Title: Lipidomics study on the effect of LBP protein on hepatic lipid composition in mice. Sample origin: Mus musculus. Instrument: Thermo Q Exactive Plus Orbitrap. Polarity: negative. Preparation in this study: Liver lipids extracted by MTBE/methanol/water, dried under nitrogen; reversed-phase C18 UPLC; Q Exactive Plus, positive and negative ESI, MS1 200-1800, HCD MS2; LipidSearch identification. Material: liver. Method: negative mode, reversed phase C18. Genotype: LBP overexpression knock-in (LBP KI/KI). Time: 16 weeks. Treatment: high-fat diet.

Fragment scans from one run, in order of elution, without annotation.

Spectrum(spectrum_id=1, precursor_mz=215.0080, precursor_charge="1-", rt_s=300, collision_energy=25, ms2={214.9590: 1, 215.0078: 100, 215.0563: 1, 215.1255: 1})

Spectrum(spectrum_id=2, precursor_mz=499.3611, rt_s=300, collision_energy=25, ms2={125.0953: 84, 126.9034: 15, 158.9748: 16, 164.9263: 20, 174.9543: 30, 187.0957: 36, 227.0240: 18, 243.1214: 38, 255.2310: 100, 261.1328: 44, 278.1764: 10, 294.8863: 67, 304.9111: 15, 391.9742: 11, 400.4521: 11, 499.3614: 36})

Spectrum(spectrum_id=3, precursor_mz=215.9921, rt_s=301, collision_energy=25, ms2={144.0071: 2, 215.9919: 100})

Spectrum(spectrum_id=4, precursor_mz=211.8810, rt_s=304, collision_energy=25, ms2={126.9032: 100, 154.0602: 3, 211.8806: 22})

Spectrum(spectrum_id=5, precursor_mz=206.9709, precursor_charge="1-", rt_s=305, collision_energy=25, ms2={118.9912: 16, 121.0277: 2, 161.0437: 7, 162.9810: 100, 206.9710: 46})

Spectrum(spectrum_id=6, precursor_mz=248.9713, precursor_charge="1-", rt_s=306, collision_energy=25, ms2={112.9838: 72, 136.9082: 3, 180.9103: 33, 198.9212: 2, 220.9053: 2, 231.2434: 2, 248.9713: 100})

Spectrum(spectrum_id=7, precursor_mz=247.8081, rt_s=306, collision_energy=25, ms2={177.9270: 2, 247.8077: 100})

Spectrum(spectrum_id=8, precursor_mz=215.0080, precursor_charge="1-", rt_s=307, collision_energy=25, ms2={214.9689: 1, 215.0079: 100, 215.0469: 1, 215.0573: 1, 215.1271: 1})

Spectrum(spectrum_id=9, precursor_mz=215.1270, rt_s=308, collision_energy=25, ms2={214.9593: 1, 215.0079: 100, 215.0468: 1, 215.0571: 1, 215.1260: 1})

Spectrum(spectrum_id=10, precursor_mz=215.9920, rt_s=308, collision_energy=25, ms2={144.0072: 2, 215.9914: 100})

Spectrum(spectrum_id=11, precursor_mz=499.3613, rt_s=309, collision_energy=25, ms2={82.0553: 10, 125.0954: 100, 174.9532: 14, 187.0952: 51, 243.1217: 38, 255.2312: 97, 261.1319: 62, 267.0355: 10, 294.8847: 55, 348.8915: 12, 362.8774: 11, 499.3618: 40})

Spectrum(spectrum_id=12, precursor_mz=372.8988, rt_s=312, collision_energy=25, ms2={82.8411: 5, 92.4110: 6, 135.3728: 6, 166.3737: 6, 174.9543: 100, 223.0080: 6, 245.5277: 7, 304.9122: 54})

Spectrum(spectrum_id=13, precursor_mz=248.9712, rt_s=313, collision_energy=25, ms2={112.9838: 67, 136.9084: 3, 180.9103: 30, 180.9705: 2, 198.9215: 2, 248.9713: 100})

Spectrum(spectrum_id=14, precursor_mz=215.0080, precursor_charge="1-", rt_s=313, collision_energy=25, ms2={215.0078: 100, 215.0469: 1, 215.0569: 1, 215.1255: 1})

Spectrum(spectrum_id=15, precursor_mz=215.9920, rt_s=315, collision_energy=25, ms2={144.0072: 2, 215.9916: 100})

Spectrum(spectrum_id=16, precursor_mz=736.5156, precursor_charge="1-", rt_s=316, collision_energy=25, ms2={112.9840: 5, 126.0724: 3, 168.0228: 3, 460.0456: 3, 736.5154: 100})

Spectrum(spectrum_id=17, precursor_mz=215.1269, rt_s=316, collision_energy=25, ms2={214.9583: 1, 215.0078: 100, 215.1258: 1})

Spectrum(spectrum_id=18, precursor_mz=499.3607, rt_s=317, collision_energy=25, ms2={110.9326: 15, 125.0950: 95, 174.9542: 25, 187.0958: 42, 226.9642: 17, 230.9187: 18, 243.1221: 48, 255.2308: 100, 261.1321: 44, 294.8840: 55, 499.3599: 41})

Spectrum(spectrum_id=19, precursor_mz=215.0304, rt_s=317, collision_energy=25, ms2={215.0079: 100, 215.0469: 1, 215.0568: 1, 215.1257: 1})

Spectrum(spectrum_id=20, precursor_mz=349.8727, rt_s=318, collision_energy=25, ms2={126.9035: 11, 247.1029: 4, 265.1461: 4, 276.0685: 3, 349.8723: 100})

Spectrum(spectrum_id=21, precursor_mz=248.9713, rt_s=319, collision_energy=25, ms2={112.9838: 65, 136.9079: 3, 180.9104: 27, 198.9216: 1, 248.9713: 100})

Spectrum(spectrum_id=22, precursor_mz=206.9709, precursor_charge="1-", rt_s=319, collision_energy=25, ms2={118.9914: 15, 121.0280: 3, 161.0440: 7, 162.9810: 100, 206.9711: 47})

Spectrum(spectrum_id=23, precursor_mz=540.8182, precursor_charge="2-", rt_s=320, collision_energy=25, ms2={82.6262: 18, 91.7477: 19, 170.1330: 19, 190.9261: 53, 231.6888: 25, 255.2307: 78, 301.5338: 23, 480.3047: 100})

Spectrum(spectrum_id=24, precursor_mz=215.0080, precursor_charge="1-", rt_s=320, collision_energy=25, ms2={215.0079: 100, 215.0470: 1, 215.0570: 1, 215.1266: 1})

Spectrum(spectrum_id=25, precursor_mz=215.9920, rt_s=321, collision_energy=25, ms2={144.0070: 2, 215.9916: 100})

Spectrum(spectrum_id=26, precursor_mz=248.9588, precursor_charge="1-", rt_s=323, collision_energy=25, ms2={112.9838: 100, 136.9081: 5, 180.9105: 38, 180.9711: 2, 198.9213: 2, 227.8918: 3})

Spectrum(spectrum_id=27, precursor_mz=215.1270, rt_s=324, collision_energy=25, ms2={214.9584: 1, 215.0079: 100, 215.0467: 1, 215.0560: 1, 215.1263: 1})

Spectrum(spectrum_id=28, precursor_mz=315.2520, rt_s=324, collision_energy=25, ms2={112.9836: 2, 178.9468: 2, 178.9579: 2, 201.0697: 1, 287.2208: 2, 297.2399: 2, 315.2516: 100})

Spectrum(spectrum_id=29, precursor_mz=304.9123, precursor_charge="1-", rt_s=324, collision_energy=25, ms2={130.9816: 3, 146.9594: 16, 158.9772: 5, 174.9542: 100, 304.9130: 4})

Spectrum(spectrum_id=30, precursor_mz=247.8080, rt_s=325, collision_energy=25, ms2={110.9217: 3, 247.8080: 100})
